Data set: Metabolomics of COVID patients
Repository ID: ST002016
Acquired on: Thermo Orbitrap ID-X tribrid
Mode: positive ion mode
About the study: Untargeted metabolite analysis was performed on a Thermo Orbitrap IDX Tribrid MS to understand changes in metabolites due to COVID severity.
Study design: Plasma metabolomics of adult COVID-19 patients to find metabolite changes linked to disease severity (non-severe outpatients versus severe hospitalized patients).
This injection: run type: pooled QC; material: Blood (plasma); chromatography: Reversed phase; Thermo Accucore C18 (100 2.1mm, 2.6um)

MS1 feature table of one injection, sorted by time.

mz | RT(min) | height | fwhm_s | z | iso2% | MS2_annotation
181.0721 | 4.31 | 9.2e6 | 4 | 1 | - |
188.0707 | 4.37 | 2.8e8 | 6 | 1 | 1 |
205.0973 | 4.37 | 2.4e8 | 6 | 1 | 1 |
159.0918 | 4.37 | 4.8e6 | 5 | 1 | - |
144.0809 | 4.37 | 2.7e6 | 4 | 1 | - |
118.0653 | 4.37 | 2.1e6 | 6 | 1 | - |
146.0601 | 4.38 | 6.3e6 | 3 | 1 | - |
132.0809 | 4.38 | 2.3e6 | 6 | 1 | - |
170.1178 | 4.39 | 1.1e7 | 3 | 1 | - |
84.9600 | 4.40 | 8.3e6 | 13 | - | - |
100.0759 | 4.42 | 2.1e6 | 8 | - | - |
189.0869 | 4.43 | 4.7e6 | 10 | - | - |
126.0915 | 4.45 | 2.4e7 | 2 | - | - | C7H12NO+
171.1129 | 4.46 | 7.9e6 | 2 | 1 | - |
102.0552 | 4.46 | 2.0e6 | 17 | - | - |
100.0759 | 4.47 | 2.0e6 | 3 | - | - |
126.0915 | 4.49 | 7.4e7 | 4 | 1 | - | C7H12NO+
154.0863 | 4.49 | 1.6e7 | 5 | 1 | - |
171.1130 | 4.49 | 1.1e7 | 3 | 1 | - |
189.0870 | 4.49 | 4.5e6 | 6 | - | - |
190.0863 | 4.49 | 3.5e6 | 4 | 2 | - |
120.0809 | 4.49 | 2.3e6 | 3 | 1 | - |
126.0915 | 4.49 | 7.9e7 | 4 | 1 | - | C7H12NO+
193.0948 | 4.49 | 2.0e7 | 5 | 1 | - |
255.0653 | 4.49 | 6.2e6 | 6 | 1 | - |
180.1020 | 4.50 | 7.2e6 | 5 | 1 | 3 |
246.1701 | 4.53 | 9.4e6 | 6 | 1 | - |
116.9861 | 4.62 | 3.2e6 | 6 | - | - |
84.9599 | 4.63 | 9.5e6 | 10 | - | - |
187.0714 | 4.63 | 3.9e6 | 16 | - | - |
114.0915 | 4.66 | 1.7e7 | 2 | - | - |
261.1310 | 4.66 | 1.1e7 | 5 | 1 | 1 |
239.1490 | 4.66 | 7.8e6 | 5 | 1 | - |
440.2280 | 4.66 | 4.6e6 | 5 | 1 | 3 |
102.0552 | 4.66 | 2.1e6 | 13 | - | - |
275.1104 | 4.70 | 9.5e6 | 5 | 1 | 1 |
114.0915 | 4.71 | 3.2e7 | 6 | 1 | - |
253.1283 | 4.71 | 3.2e6 | 5 | 1 | - |
284.1859 | 4.71 | 2.4e6 | 5 | 1 | - | C15H26NO4+
84.9600 | 4.73 | 9.1e6 | 4 | - | - |
84.9600 | 4.75 | 8.8e6 | 3 | - | - |
132.0445 | 4.75 | 3.4e6 | 5 | 1 | - |
84.9600 | 4.81 | 9.3e6 | 2 | - | - |
440.2278 | 4.81 | 6.1e6 | 5 | 1 | 3 |
261.1446 | 4.81 | 5.3e6 | 5 | 1 | - |
102.0552 | 4.81 | 2.2e6 | 8 | - | - |
116.9861 | 4.82 | 3.2e6 | 15 | - | - |
188.0707 | 4.85 | 2.7e6 | 3 | 1 | - |
247.1442 | 4.86 | 2.4e7 | 5 | 1 | 1 |
114.0915 | 4.87 | 2.3e6 | 6 | - | - |
84.9599 | 4.90 | 1.0e7 | 7 | - | - |
102.0552 | 4.91 | 2.5e6 | 3 | - | - |
84.9600 | 4.93 | 9.7e6 | 2 | - | - |
181.0721 | 4.95 | 1.4e7 | 4 | 1 | - |
84.9599 | 4.96 | 9.6e6 | 9 | - | - |
116.9861 | 4.97 | 3.5e6 | 5 | - | - |
102.0551 | 5.00 | 2.5e6 | 6 | - | - |
280.1545 | 5.05 | 4.2e6 | 6 | 1 | - |
268.1545 | 5.08 | 5.4e7 | 5 | 1 | 1 |
84.9599 | 5.09 | 9.5e6 | 9 | - | - |
116.9860 | 5.09 | 3.5e6 | 7 | 1 | - |
217.0972 | 5.14 | 2.4e6 | 4 | 1 | - |
235.1805 | 5.19 | 3.6e6 | 6 | 1 | - |
116.9861 | 5.19 | 3.4e6 | 4 | - | - |
84.9600 | 5.23 | 8.4e6 | 2 | - | - |
291.1456 | 5.25 | 2.0e7 | 5 | 1 | 1 |
116.9860 | 5.27 | 3.0e6 | 2 | - | - |
105.0337 | 5.30 | 8.5e6 | 5 | 1 | - |
180.0656 | 5.30 | 6.0e6 | 6 | 1 | - |
84.9599 | 5.34 | 9.0e6 | 3 | - | - |
305.1573 | 5.35 | 8.5e6 | 5 | 1 | - |
283.1754 | 5.35 | 5.3e6 | 4 | 1 | - |
300.2018 | 5.35 | 3.1e6 | 5 | 1 | - | C12H30NO7+
84.9599 | 5.38 | 9.3e6 | 6 | - | - |
295.1289 | 5.39 | 2.1e6 | 6 | 1 | - |
319.1365 | 5.41 | 6.8e6 | 4 | 1 | 2 |
297.1545 | 5.41 | 2.3e6 | 4 | 1 | - |
314.1811 | 5.41 | 2.2e6 | 5 | 1 | - |
232.1082 | 5.41 | 2.8e6 | 7 | - | - |
196.0580 | 5.43 | 4.2e6 | 5 | 1 | - |
174.0761 | 5.43 | 2.5e6 | 5 | 1 | - | C7H12NO4+
114.0551 | 5.43 | 2.0e6 | 3 | 1 | - |
128.0707 | 5.44 | 8.8e6 | 3 | 1 | - |
318.1913 | 5.45 | 3.6e6 | 5 | 1 | - |
102.0551 | 5.47 | 2.6e6 | 40 | - | - |
130.0499 | 5.49 | 2.1e6 | 3 | 1 | - |
189.0870 | 5.51 | 7.2e6 | 66 | 1 | - | C7H13N2O4+
177.0870 | 5.52 | 2.4e7 | 402 | - | - |
130.0499 | 5.52 | 2.7e6 | 4 | 1 | - |
287.1004 | 5.52 | 2.1e6 | 6 | 1 | - |
265.1183 | 5.53 | 3.7e7 | 6 | 1 | 1 |
187.0714 | 5.53 | 6.2e6 | 51 | - | - |
84.9599 | 5.53 | 9.4e6 | 9 | - | - |
246.1237 | 5.55 | 9.4e6 | 6 | 1 | - |
243.1203 | 5.57 | 2.1e7 | 6 | 1 | 1 |
84.9599 | 5.60 | 8.9e6 | 4 | - | - |
333.1157 | 5.60 | 4.5e6 | 7 | 1 | - |
328.1603 | 5.60 | 2.2e6 | 6 | 1 | - |
212.1183 | 5.67 | 5.9e6 | 5 | 1 | - |
172.0968 | 5.67 | 2.9e6 | 5 | 1 | - |
126.0914 | 5.67 | 2.5e6 | 5 | 1 | - |
160.0604 | 5.67 | 2.1e6 | 13 | - | - |
84.9599 | 5.73 | 9.6e6 | 3 | - | - |
84.9599 | 5.82 | 9.6e6 | 2 | - | - |
187.0714 | 5.83 | 6.2e6 | 157 | - | - |
295.1024 | 5.87 | 2.5e6 | 158 | - | - |
243.1340 | 5.91 | 2.1e6 | 6 | 1 | - |
293.0981 | 5.92 | 1.9e8 | 201 | - | - |
84.9599 | 5.92 | 1.0e7 | 9 | - | - |
116.9861 | 5.92 | 3.9e6 | 8 | - | - |
102.0551 | 5.92 | 2.4e6 | 5 | - | - |
294.1015 | 5.95 | 2.1e7 | 198 | - | - |
349.1832 | 5.95 | 1.2e7 | 5 | 1 | 2 |
344.2279 | 5.95 | 8.3e6 | 5 | 1 | 1 |
327.2015 | 5.95 | 5.9e6 | 5 | 1 | 2 |
84.9600 | 5.97 | 9.3e6 | 3 | - | - |
116.9861 | 6.00 | 4.1e6 | 7 | - | - |
102.0551 | 6.00 | 2.1e6 | 3 | - | - |
363.1626 | 6.01 | 5.7e6 | 4 | 1 | 2 |
358.2072 | 6.01 | 3.5e6 | 5 | 1 | - |
195.0877 | 6.07 | 1.3e7 | 5 | 1 | - |
189.0871 | 6.08 | 6.6e6 | 3 | - | - |
116.9861 | 6.08 | 3.9e6 | 5 | - | - |
102.0552 | 6.08 | 2.2e6 | 5 | - | - |
264.1960 | 6.10 | 8.5e6 | 5 | 1 | 2 |
160.0605 | 6.12 | 2.3e6 | 7 | - | - |
377.1417 | 6.19 | 6.0e6 | 6 | 1 | 2 |
372.1863 | 6.19 | 3.5e6 | 6 | 1 | - |
331.0450 | 6.19 | 2.2e6 | 193 | - | - |
260.1857 | 6.22 | 8.3e6 | 6 | 1 | - |
102.0551 | 6.22 | 2.3e6 | 26 | - | - |
84.9599 | 6.26 | 1.1e7 | 21 | - | - |
116.9861 | 6.28 | 4.3e6 | 11 | - | - |
160.0605 | 6.33 | 2.0e6 | 10 | - | - |
217.0820 | 6.35 | 2.0e6 | 111 | - | - |
116.9860 | 6.38 | 4.1e6 | 7 | - | - |
189.0870 | 6.40 | 6.8e6 | 115 | - | - |
254.0594 | 6.40 | 8.5e7 | 5 | 1 | 4 | C10H12N3O3S+
84.9599 | 6.45 | 1.1e7 | 8 | - | - |
116.9861 | 6.45 | 4.1e6 | 3 | - | - |
371.2275 | 6.47 | 3.6e6 | 5 | 1 | 2 |
393.2094 | 6.48 | 8.5e6 | 5 | 1 | 2 |
388.2541 | 6.48 | 7.3e6 | 5 | 1 | 2 |
402.2332 | 6.53 | 3.0e6 | 5 | 1 | - |
290.1390 | 6.54 | 6.0e6 | 6 | 1 | - |
407.1886 | 6.54 | 3.8e6 | 5 | 1 | 3 |
268.1908 | 6.55 | 2.5e6 | 5 | 1 | - |
84.9599 | 6.56 | 1.1e7 | 4 | - | - |
84.9599 | 6.60 | 1.1e7 | 2 | - | - |
116.9861 | 6.65 | 4.7e6 | 17 | - | - |
182.1903 | 6.67 | 1.5e7 | 6 | 1 | 1 |
102.0551 | 6.70 | 2.2e6 | 14 | - | - |
84.9599 | 6.71 | 1.1e7 | 5 | - | - |
421.1679 | 6.74 | 3.3e6 | 6 | 1 | 4 |
416.2126 | 6.74 | 2.4e6 | 6 | 1 | 2 |
84.9599 | 6.77 | 1.1e7 | 3 | - | - |
84.9599 | 6.84 | 1.1e7 | 7 | - | - |
304.2120 | 6.86 | 4.8e6 | 6 | 1 | - |
102.0551 | 6.87 | 2.3e6 | 19 | - | - |
116.9861 | 6.89 | 5.2e6 | 9 | - | - |
331.0926 | 6.89 | 4.2e6 | 7 | 1 | - |
84.9600 | 6.91 | 1.1e7 | 6 | - | - |
432.2803 | 6.92 | 3.6e6 | 6 | 1 | 4 |
415.2537 | 6.92 | 2.0e6 | 5 | 1 | - |
437.2356 | 6.93 | 3.7e6 | 4 | 1 | 3 |
358.2012 | 7.09 | 2.0e6 | 6 | 1 | - |
116.9860 | 7.13 | 5.7e6 | 21 | - | - |
102.0551 | 7.15 | 2.0e6 | 14 | - | - |
84.9599 | 7.18 | 1.2e7 | 11 | - | - |
84.9599 | 7.22 | 1.2e7 | 2 | - | - |
84.9600 | 7.31 | 1.1e7 | 3 | - | - |
84.9599 | 7.34 | 1.2e7 | 4 | - | - |
307.1115 | 7.35 | 5.9e6 | 5 | 1 | - |
102.0551 | 7.36 | 2.0e6 | 15 | - | - |
84.9599 | 7.43 | 1.2e7 | 5 | - | - |
84.9599 | 7.45 | 1.2e7 | 3 | - | - |
84.9599 | 7.56 | 1.3e7 | 6 | - | - |
109.1013 | 7.64 | 3.5e6 | 6 | 1 | - |
116.9861 | 7.67 | 5.4e6 | 4 | - | - |
102.0551 | 7.69 | 2.0e6 | 10 | - | - |
84.9599 | 7.72 | 1.3e7 | 7 | - | - |
84.9599 | 7.78 | 1.3e7 | 9 | - | - |
296.0701 | 7.83 | 1.4e7 | 5 | 1 | 4 |
286.2016 | 7.85 | 2.1e7 | 9 | 1 | 1 |
455.0372 | 7.86 | 2.0e6 | 11 | 1 | 11 |
84.9599 | 7.89 | 1.1e7 | 3 | - | - |
235.0925 | 7.92 | 1.3e8 | 329 | 1 | 1 |
315.0800 | 7.92 | 2.8e6 | 207 | - | - |
206.9966 | 7.93 | 3.0e6 | 6 | 1 | - |
193.0172 | 7.93 | 2.3e6 | 5 | 1 | - |
102.0551 | 7.93 | 1.9e6 | 32 | - | - |
84.9599 | 7.96 | 1.1e7 | 3 | - | - |
375.2616 | 7.97 | 2.4e6 | 5 | 2 | - |
84.9600 | 7.98 | 1.2e7 | 3 | - | - |
185.0823 | 8.00 | 3.3e6 | 6 | 1 | - | C10H9N4+
278.2118 | 8.02 | 4.0e6 | 6 | 1 | - |
176.0707 | 8.06 | 2.3e6 | 5 | 1 | - |
84.9600 | 8.06 | 1.2e7 | 2 | - | - |
347.0874 | 8.07 | 3.2e6 | 10 | 1 | - |
84.9599 | 8.11 | 1.3e7 | 4 | - | - |
